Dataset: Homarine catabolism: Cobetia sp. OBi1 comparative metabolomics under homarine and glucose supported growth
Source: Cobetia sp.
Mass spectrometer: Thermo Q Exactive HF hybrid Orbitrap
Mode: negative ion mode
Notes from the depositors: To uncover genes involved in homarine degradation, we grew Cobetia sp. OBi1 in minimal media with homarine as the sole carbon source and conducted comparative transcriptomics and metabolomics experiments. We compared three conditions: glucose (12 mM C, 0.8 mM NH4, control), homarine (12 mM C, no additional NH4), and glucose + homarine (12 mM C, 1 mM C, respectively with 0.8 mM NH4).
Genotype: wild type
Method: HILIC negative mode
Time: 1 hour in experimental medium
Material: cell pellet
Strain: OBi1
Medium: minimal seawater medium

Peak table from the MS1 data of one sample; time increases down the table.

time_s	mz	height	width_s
374	131.035	1.4e5	12
374	157.051	1.3e5	11
374	150.066	1.2e5	17
374	336.898	5.4e4	72
374	61.004	4.0e4	13
374	138.030	3.0e4	27
374	148.062	3.0e4	12
375	61.017	1.1e5	12
375	186.078	1.0e5	12
375	200.093	3.5e4	14
375	145.013	3.1e4	43
376	115.075	1.8e5	138
376	164.082	3.5e4	12
376	216.089	3.3e4	10
376	123.019	3.1e4	42
376	133.040	3.0e4	11
378	198.078	7.4e4	7
378	89.013	6.3e4	13
378	119.060	4.5e4	13
378	123.066	4.5e4	7
378	190.073	4.0e4	13
378	203.093	3.7e4	8
378	119.024	3.3e4	14
378	210.078	3.2e4	14
380	69.008	4.5e4	10
380	269.249	3.0e4	23
381	212.018	5.3e4	21
381	93.018	3.5e4	30
381	127.050	3.0e4	35
382	94.962	3.8e4	59
382	99.044	3.0e4	17
383	414.876	3.3e4	21
385	154.086	9.5e4	74
385	140.993	8.9e4	9
385	286.912	2.9e4	22
386	135.030	2.0e5	23
386	258.921	4.7e4	48
386	370.869	3.4e4	43
387	155.009	2.1e5	46
387	94.962	4.1e4	17
389	146.081	6.8e4	17
389	227.075	4.2e4	54
390	366.035	3.4e4	66
391	68.013	2.9e5	4
391	110.035	2.6e5	25
391	136.051	2.3e5	5
391	130.040	2.1e5	4
391	121.051	2.1e5	4
391	76.987	2.0e5	4
391	122.035	1.8e5	4
391	148.051	1.8e5	4
391	163.062	1.7e5	4
391	66.008	1.7e5	5
391	118.040	1.6e5	4
391	147.067	1.4e5	4
391	150.066	1.4e5	4
391	159.067	1.4e5	4
391	171.067	1.2e5	4
391	131.035	1.2e5	5
391	157.051	1.2e5	6
391	107.024	1.2e5	5
391	108.055	1.2e5	5
391	175.062	1.0e5	4
391	134.071	1.0e5	7
391	162.066	1.0e5	4
391	172.062	9.5e4	5
391	173.083	8.3e4	8
391	107.037	4.9e4	5
391	84.027	3.4e4	13
391	125.994	2.9e4	16
392	371.068	2.9e4	15
394	311.902	4.4e4	43
395	61.001	2.8e5	13
395	95.983	6.2e4	56
395	129.029	3.9e4	34
395	474.843	3.1e4	21
395	157.086	3.0e4	15
398	129.001	3.6e4	7
399	125.899	7.3e4	30
399	242.052	7.1e4	61
400	215.032	3.0e4	24
400	170.081	2.9e4	41
400	414.876	2.9e4	21
401	194.905	2.3e5	85
401	300.963	9.1e4	41
401	78.966	7.9e4	230
401	236.953	3.7e4	42
401	150.016	3.6e4	32
402	116.933	2.0e5	102
402	214.081	1.5e5	22
402	79.956	3.4e4	62
403	123.901	1.7e5	109
403	226.083	1.5e5	21
403	61.998	1.1e5	36
403	168.049	7.3e4	122
404	145.051	1.7e5	8
404	131.035	1.0e5	11
404	133.051	9.8e4	4
406	144.029	6.4e4	27
406	143.070	3.3e4	75
407	128.993	7.5e4	42
407	175.062	3.3e4	11
408	124.990	9.9e4	40
408	146.096	3.3e4	42
408	139.937	3.0e4	17
409	76.987	5.5e4	8
409	378.941	3.4e4	37
411	105.935	8.8e4	75
411	125.899	7.5e4	27
411	143.034	6.6e4	78
411	234.932	4.7e4	57
411	127.896	4.2e4	27
411	126.019	4.0e4	40
411	129.001	3.9e4	10
412	115.014	3.5e4	58
413	292.891	1.1e5	64
414	170.996	7.1e4	64
414	61.005	3.5e4	13
414	156.996	3.3e4	28
415	94.997	4.4e4	24
416	174.961	4.1e4	69
416	144.056	3.7e4	20
417	170.081	3.0e4	17
417	206.046	2.9e4	46
418	233.924	4.6e4	54
418	195.905	4.5e4	71
419	148.043	2.5e5	18
419	96.984	2.1e5	226
419	119.034	7.0e4	23
420	208.934	6.6e4	62
420	156.943	5.6e4	49
421	292.104	6.1e4	31
421	160.948	3.7e4	48
421	322.009	3.2e4	6
422	151.062	2.9e5	25
422	95.975	1.5e5	82
422	84.027	3.8e4	8
422	133.991	2.9e4	16
423	235.953	2.2e5	66
423	313.931	1.2e5	60
423	155.946	8.0e4	62
423	107.933	4.6e4	68
423	210.931	4.2e4	40
423	137.023	4.0e4	27
423	286.912	3.1e4	36
423	88.987	3.0e4	61
423	159.011	2.9e4	49
424	173.957	2.7e5	62
424	165.018	1.1e5	75
424	234.921	3.6e4	30
424	110.024	3.5e4	26
425	194.939	1.9e5	71
425	115.033	1.1e5	14
425	309.083	8.0e4	16
425	164.034	4.5e4	71
425	272.883	4.1e4	26
425	61.004	3.5e4	5
425	370.869	3.1e4	18
426	131.083	2.8e5	19
426	102.055	2.0e5	146
426	94.997	4.2e4	11
426	99.044	3.5e4	24
427	310.902	2.1e5	65
427	101.023	1.4e5	130
427	172.061	3.7e4	4
427	312.899	3.5e4	56
427	187.061	3.4e4	23
427	215.032	3.2e4	25
427	414.876	3.2e4	7
428	174.954	2.0e5	62
428	214.081	1.5e5	12
428	332.884	5.0e4	33
428	320.085	4.8e4	10
428	560.875	4.1e4	31
428	131.090	3.8e4	43
429	61.001	2.3e5	13
429	257.089	1.7e5	17
429	346.872	3.0e4	23
430	125.046	5.2e4	17
430	113.034	1.6e5	280
431	113.023	1.0e5	109
431	109.941	4.8e4	98
431	227.057	2.9e4	18
432	105.045	1.8e5	5
432	107.043	1.5e5	6
432	130.040	1.5e5	4
432	133.051	1.5e5	4
432	123.055	1.4e5	26
432	131.035	1.2e5	4
432	171.067	1.1e5	10
432	157.051	1.1e5	6
432	163.062	1.1e5	14
432	162.066	1.0e5	6
432	159.066	9.7e4	6
432	147.067	9.3e4	5
432	90.009	7.0e4	7
432	175.062	6.1e4	5
432	179.055	5.8e4	33
432	149.046	5.8e4	6
432	173.082	4.8e4	13
432	108.019	3.8e4	24
432	110.043	3.3e4	9
433	188.092	5.6e4	107
434	94.996	4.6e4	64
434	339.013	3.9e4	13
434	201.113	3.3e4	10
435	178.996	8.6e4	12
435	116.034	3.7e4	30
436	134.972	4.4e4	71
437	240.997	4.5e4	22
438	410.837	5.3e4	34
438	337.015	4.5e4	9
439	408.839	4.4e4	36
439	158.016	3.5e4	55
440	187.072	4.0e4	28
441	212.017	5.8e4	32
443	276.864	2.9e4	11
444	61.004	4.9e4	34
444	215.083	3.0e4	8
445	84.019	3.5e4	13
446	230.969	9.5e4	20
446	144.056	5.9e4	7
446	98.966	4.4e4	179
446	103.998	3.8e4	86
447	94.997	4.6e4	8
448	144.974	7.5e4	136
448	340.847	4.3e4	10
448	225.972	3.6e4	6
449	228.971	8.8e4	20
449	122.084	8.8e4	16
449	94.029	3.9e4	13
450	184.085	1.4e5	17
450	206.101	4.9e4	18
450	117.091	4.6e4	140
450	203.082	1.4e5	21
450	61.017	1.0e5	32
450	77.968	9.1e4	123
450	61.036	6.8e4	14
450	67.029	4.5e4	34
450	95.984	3.6e4	8
451	92.024	2.1e5	6
451	82.029	1.5e5	12
451	131.035	1.3e5	4
451	124.050	1.1e5	5
451	138.066	7.8e4	16
451	189.077	5.3e4	12
451	108.055	4.0e4	11
451	127.050	3.9e4	12
451	94.913	3.7e4	7
452	88.987	3.3e4	9
453	303.886	5.5e4	45
453	181.841	5.1e4	34
454	299.685	1.9e5	53
454	372.030	4.4e4	20
454	141.922	4.2e4	47
454	122.024	4.1e4	6
454	235.930	4.0e4	10
454	256.166	3.8e4	45
455	61.001	2.6e5	8
455	222.764	2.2e5	53
455	116.034	3.1e4	9
456	185.021	8.9e4	15
456	292.104	5.3e4	4
456	394.817	4.8e4	35
456	179.844	4.8e4	35
456	356.858	4.0e4	9
456	256.886	3.7e4	18
456	436.833	3.2e4	12
457	163.062	9.7e4	12
457	143.920	5.5e4	35
457	99.008	4.9e4	5
457	267.093	3.9e4	14
457	134.071	3.4e4	22
458	145.051	2.7e5	6
458	120.056	2.3e5	6
458	130.040	2.1e5	4
458	131.035	2.0e5	4
458	105.045	1.8e5	7
458	171.067	1.5e5	7
458	121.051	1.5e5	4
458	157.051	1.5e5	5
458	118.040	1.3e5	6
458	148.051	1.3e5	6
458	134.035	1.2e5	15
458	186.078	1.2e5	5
458	150.066	1.2e5	6
458	133.051	1.1e5	18
458	147.067	1.1e5	5
458	159.067	1.1e5	7
458	122.035	9.6e4	13
458	93.008	9.2e4	11
458	175.062	9.1e4	8
458	162.066	7.1e4	11
458	172.062	6.8e4	11
458	146.071	5.5e4	19
458	78.930	4.9e4	19
458	177.077	4.6e4	21
458	94.996	4.4e4	36
458	135.067	3.6e4	9
458	120.908	3.0e4	13
459	205.900	1.1e5	20
459	225.972	5.9e4	12
459	292.005	5.8e4	60
460	301.889	6.3e4	22
460	207.898	5.8e4	25
460	227.970	5.2e4	32
460	135.030	5.2e4	31
460	296.689	4.6e4	7
460	116.024	3.9e4	25
460	300.684	3.3e4	8
461	266.090	2.9e5	18
461	233.932	6.0e4	18
462	255.881	2.0e5	73
462	392.819	1.4e5	48
462	248.080	5.8e4	43
462	203.902	5.1e4	26
463	160.842	2.3e5	29
463	96.911	3.6e4	9
463	109.941	3.4e4	20
464	171.847	1.2e5	58
464	162.840	1.2e5	30
464	94.962	4.7e4	78
464	347.000	4.0e4	14
464	297.153	3.5e4	7
464	99.008	3.2e4	6
464	140.071	2.9e4	8
465	114.935	3.0e5	7
465	220.894	1.3e5	45
465	220.766	9.4e4	53
465	376.866	7.2e4	23
465	345.878	5.2e4	14
465	78.905	4.7e4	30
465	348.997	3.6e4	17
466	218.896	2.4e5	39
466	158.844	1.2e5	26
466	374.868	5.9e4	22
466	343.880	4.0e4	19
466	296.689	3.9e4	4
466	227.058	3.0e4	11
466	172.007	2.9e4	9
467	167.851	2.6e5	57
467	360.871	1.2e5	38
467	227.065	5.2e4	28
467	358.856	3.9e4	12
467	94.029	3.8e4	15
468	80.728	3.4e4	10
468	483.857	2.9e4	10
469	132.056	2.9e5	4
469	65.013	2.6e5	4
469	136.051	1.5e5	4
469	216.897	1.3e5	41
469	103.014	4.9e4	63
469	226.761	4.3e4	34
469	319.049	3.2e4	10
470	212.131	7.2e4	52
470	61.027	7.1e4	38
470	93.019	6.7e4	7
470	122.024	3.6e4	10
470	235.930	3.1e4	7
471	210.059	2.3e5	18
471	141.000	1.7e5	96
471	354.877	1.2e5	37
471	68.024	7.1e4	10
471	61.036	5.9e4	28
472	61.115	1.8e5	66
472	212.018	6.6e4	26
472	212.876	5.4e4	29
472	80.902	5.3e4	40
472	198.798	4.5e4	37
472	231.934	3.4e4	22
473	78.905	4.1e4	14
473	298.686	3.9e4	33
475	100.984	1.9e5	47
475	115.014	4.4e4	33
475	108.019	4.2e4	15
476	170.027	3.1e4	9
477	92.049	1.5e5	119
477	390.821	1.0e5	35
477	133.051	8.7e4	12
477	227.063	5.1e4	21
477	212.133	5.1e4	53
477	198.078	4.7e4	7
477	172.062	4.0e4	7
477	99.008	3.9e4	29
477	296.688	3.8e4	5
477	96.910	3.7e4	18
479	224.762	1.6e5	53
479	61.017	9.8e4	16
479	334.856	5.1e4	47
479	121.040	4.8e4	26
479	94.997	4.8e4	64
479	226.761	3.9e4	11
479	187.072	3.5e4	19
480	184.822	2.2e5	51
480	100.003	6.3e4	46
480	61.004	5.2e4	33
481	256.879	1.7e5	67
481	307.677	8.5e4	52
482	180.826	2.2e5	54
482	436.833	4.6e4	32
